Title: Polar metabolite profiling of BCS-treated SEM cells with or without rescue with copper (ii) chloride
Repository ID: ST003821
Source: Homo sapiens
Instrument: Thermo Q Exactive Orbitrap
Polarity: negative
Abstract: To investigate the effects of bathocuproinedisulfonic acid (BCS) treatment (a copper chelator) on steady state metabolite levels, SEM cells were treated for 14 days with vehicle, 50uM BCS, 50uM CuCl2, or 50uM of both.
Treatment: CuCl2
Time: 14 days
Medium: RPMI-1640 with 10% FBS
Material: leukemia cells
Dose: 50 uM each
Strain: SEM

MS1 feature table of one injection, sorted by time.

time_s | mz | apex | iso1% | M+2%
642 | 320.068 | 6.1e5 | - | -
643 | 236.988 | 1.1e6 | 5 | -
643 | 318.016 | 6.8e5 | - | -
643 | 333.028 | 6.0e5 | - | -
643 | 235.992 | 2.9e5 | - | -
643 | 132.973 | 2.7e5 | - | -
643 | 395.083 | 1.6e5 | - | -
643 | 277.037 | 1.4e5 | - | -
643 | 235.014 | 1.3e5 | - | -
643 | 189.004 | 1.1e5 | - | -
644 | 350.042 | 2.0e5 | - | -
644 | 133.054 | 3.0e5 | - | -
644 | 247.026 | 1.8e5 | - | -
644 | 306.052 | 1.6e5 | - | -
644 | 299.015 | 1.4e5 | - | -
644 | 332.031 | 1.2e5 | - | -
644 | 92.022 | 1.1e5 | - | -
646 | 314.966 | 8.0e5 | 13 | 6
646 | 170.994 | 5.8e5 | - | -
646 | 307.048 | 4.7e5 | - | -
646 | 308.993 | 4.4e5 | 10 | -
646 | 159.011 | 1.3e5 | - | -
646 | 304.036 | 1.2e5 | - | -
646 | 221.046 | 1.1e5 | - | -
647 | 274.025 | 7.0e5 | - | -
647 | 305.032 | 5.2e5 | - | -
647 | 313.969 | 2.0e5 | - | -
647 | 392.943 | 1.2e5 | - | -
647 | 133.018 | 6.3e5 | - | -
647 | 132.974 | 3.6e5 | - | -
647 | 133.056 | 2.6e5 | - | -
647 | 198.004 | 1.6e5 | - | -
647 | 154.996 | 1.6e5 | - | -
647 | 289.018 | 1.2e5 | - | -
651 | 389.074 | 1.7e5 | - | -
652 | 259.046 | 1.0e6 | - | -
652 | 436.976 | 8.6e5 | - | -
652 | 185.009 | 6.4e5 | - | -
652 | 248.973 | 3.4e5 | - | -
652 | 193.992 | 2.8e5 | - | -
652 | 289.057 | 2.5e5 | - | -
652 | 241.036 | 1.2e5 | - | -
652 | 135.045 | 1.1e5 | - | -
653 | 245.030 | 9.7e5 | - | -
653 | 168.991 | 8.4e5 | - | -
653 | 201.041 | 2.1e5 | - | -
653 | 123.045 | 1.6e5 | - | -
653 | 153.019 | 1.1e5 | - | -
653 | 425.095 | 1.1e5 | - | -
654 | 260.049 | 1.2e5 | - | -
655 | 305.052 | 5.9e5 | - | -
655 | 409.099 | 3.4e5 | 16 | -
655 | 211.025 | 2.9e5 | - | -
655 | 387.058 | 2.1e5 | 10 | -
655 | 139.040 | 1.9e5 | - | -
655 | 167.035 | 1.8e5 | - | -
655 | 437.979 | 1.7e5 | - | -
655 | 393.067 | 1.4e5 | 9 | -
655 | 353.053 | 1.3e5 | - | -
655 | 365.073 | 1.2e5 | - | -
655 | 294.994 | 1.2e5 | - | -
656 | 315.036 | 1.4e5 | 8 | -
656 | 171.030 | 1.5e5 | - | -
656 | 133.087 | 1.4e5 | - | -
656 | 407.008 | 1.2e5 | - | -
658 | 161.009 | 1.4e6 | 4 | -
658 | 149.009 | 9.6e5 | - | -
658 | 349.022 | 9.4e5 | 15 | -
658 | 401.017 | 6.0e5 | 12 | -
658 | 119.035 | 5.0e5 | - | -
658 | 406.032 | 2.8e5 | - | -
658 | 142.999 | 2.3e5 | - | -
658 | 134.987 | 1.9e5 | - | -
658 | 348.026 | 1.8e5 | - | -
658 | 135.070 | 1.8e5 | - | -
658 | 376.021 | 1.6e5 | - | -
658 | 461.037 | 1.6e5 | - | -
658 | 480.982 | 1.6e5 | - | -
658 | 201.004 | 1.6e5 | - | -
658 | 408.031 | 1.5e5 | - | -
658 | 280.983 | 1.4e5 | - | -
658 | 95.014 | 1.4e5 | - | -
658 | 400.021 | 1.2e5 | - | -
658 | 225.150 | 1.0e5 | - | -
659 | 459.001 | 6.3e5 | 11 | -
659 | 289.033 | 3.2e5 | - | -
659 | 463.053 | 2.1e5 | - | -
659 | 445.005 | 1.8e5 | - | -
659 | 474.973 | 1.5e5 | - | -
659 | 144.111 | 1.3e5 | - | -
659 | 74.991 | 1.2e5 | - | -
661 | 407.028 | 7.6e5 | - | -
661 | 228.997 | 6.5e5 | 9 | -
661 | 497.055 | 1.3e5 | - | -
661 | 437.019 | 1.9e6 | 11 | 4
661 | 392.016 | 1.1e6 | - | -
661 | 351.038 | 9.6e5 | 12 | -
661 | 377.017 | 7.0e5 | 12 | -
661 | 365.017 | 3.7e5 | 6 | -
661 | 88.988 | 3.5e5 | - | -
661 | 239.004 | 2.7e5 | - | -
661 | 378.037 | 2.3e5 | - | -
661 | 452.991 | 2.1e5 | 20 | -
661 | 396.971 | 1.9e5 | - | -
661 | 183.103 | 1.3e5 | - | -
661 | 309.992 | 1.3e5 | - | -
661 | 326.974 | 1.2e5 | - | -
661 | 139.023 | 1.2e5 | - | -
661 | 118.041 | 1.1e5 | - | -
661 | 138.986 | 1.1e5 | - | -
662 | 379.033 | 9.5e5 | 13 | -
662 | 307.048 | 4.2e5 | - | -
662 | 311.062 | 3.1e5 | - | -
662 | 602.988 | 2.8e5 | 32 | -
662 | 481.046 | 1.4e5 | - | -
662 | 416.040 | 1.3e5 | - | -
662 | 535.036 | 1.2e5 | - | -
662 | 273.025 | 7.7e5 | - | -
662 | 310.989 | 5.2e5 | - | -
662 | 157.012 | 4.0e5 | - | -
662 | 279.053 | 3.8e5 | - | -
662 | 193.035 | 3.0e5 | - | -
662 | 205.160 | 2.0e5 | - | -
662 | 72.993 | 1.7e5 | - | -
662 | 177.092 | 1.4e5 | - | -
662 | 141.092 | 1.3e5 | - | -
662 | 466.988 | 1.2e5 | - | -
662 | 278.056 | 1.1e5 | - | -
662 | 105.757 | 1.1e5 | - | -
662 | 164.057 | 1.0e5 | - | -
662 | 364.021 | 1.0e5 | - | -
664 | 415.037 | 1.1e6 | - | -
664 | 199.025 | 4.0e5 | - | -
664 | 263.944 | 3.0e5 | - | -
664 | 249.150 | 1.8e5 | - | -
664 | 78.959 | 1.7e5 | - | -
665 | 423.081 | 2.8e5 | - | -
665 | 456.993 | 6.5e5 | 17 | -
665 | 209.019 | 3.4e5 | - | -
665 | 88.988 | 3.1e5 | - | -
665 | 272.041 | 1.9e5 | - | -
665 | 795.057 | 1.8e5 | - | -
665 | 751.965 | 1.5e5 | - | -
665 | 422.793 | 1.4e5 | - | -
665 | 439.053 | 1.2e5 | - | -
666 | 409.044 | 1.2e5 | - | -
667 | 735.984 | 5.5e5 | - | -
667 | 135.025 | 4.2e5 | - | -
667 | 289.115 | 3.2e5 | - | -
667 | 262.952 | 2.7e5 | - | -
667 | 350.042 | 2.5e5 | - | -
667 | 757.969 | 1.7e5 | - | -
667 | 362.993 | 1.6e5 | - | -
667 | 587.031 | 1.6e5 | - | -
667 | 189.052 | 1.3e5 | - | -
667 | 135.045 | 1.3e5 | - | -
667 | 437.038 | 1.2e5 | - | -
667 | 737.983 | 1.2e5 | - | -
668 | 282.020 | 5.4e5 | - | -
668 | 78.959 | 3.1e5 | - | -
668 | 135.072 | 2.5e5 | - | -
668 | 195.030 | 2.1e5 | - | -
668 | 135.971 | 1.8e5 | - | -
668 | 97.029 | 1.5e5 | - | -
669 | 381.049 | 8.0e5 | - | -
669 | 380.053 | 2.1e5 | - | -
669 | 546.503 | 1.6e5 | 46 | -
670 | 425.038 | 6.3e5 | - | -
670 | 558.913 | 5.8e5 | 19 | -
670 | 264.474 | 5.5e5 | - | -
670 | 223.046 | 3.4e5 | - | -
670 | 251.041 | 3.1e5 | - | -
670 | 392.904 | 3.0e5 | 19 | 14
670 | 285.025 | 2.1e5 | - | -
670 | 200.986 | 2.1e5 | - | -
670 | 587.980 | 1.9e5 | 34 | 16
670 | 321.027 | 1.8e5 | - | -
670 | 295.068 | 1.8e5 | - | -
670 | 424.041 | 1.8e5 | - | -
670 | 158.925 | 1.6e5 | - | -
670 | 736.985 | 1.6e5 | - | -
670 | 367.486 | 1.3e5 | - | -
670 | 307.031 | 1.2e5 | - | -
670 | 561.948 | 1.2e5 | - | -
671 | 516.973 | 4.9e5 | 42 | -
671 | 278.952 | 3.5e5 | - | -
671 | 543.935 | 2.9e5 | 11 | -
671 | 426.022 | 1.9e6 | 10 | -
671 | 134.047 | 5.7e5 | - | -
671 | 545.968 | 5.1e5 | 24 | -
671 | 388.966 | 3.6e5 | 19 | -
671 | 90.971 | 2.0e5 | - | -
671 | 506.019 | 1.4e5 | - | -
671 | 528.460 | 1.3e5 | 29 | -
671 | 625.941 | 1.3e5 | - | -
672 | 387.970 | 1.2e5 | - | -
673 | 241.012 | 9.2e5 | 10 | -
673 | 395.027 | 7.1e5 | 16 | -
673 | 549.939 | 2.6e5 | - | -
673 | 287.041 | 2.6e5 | - | -
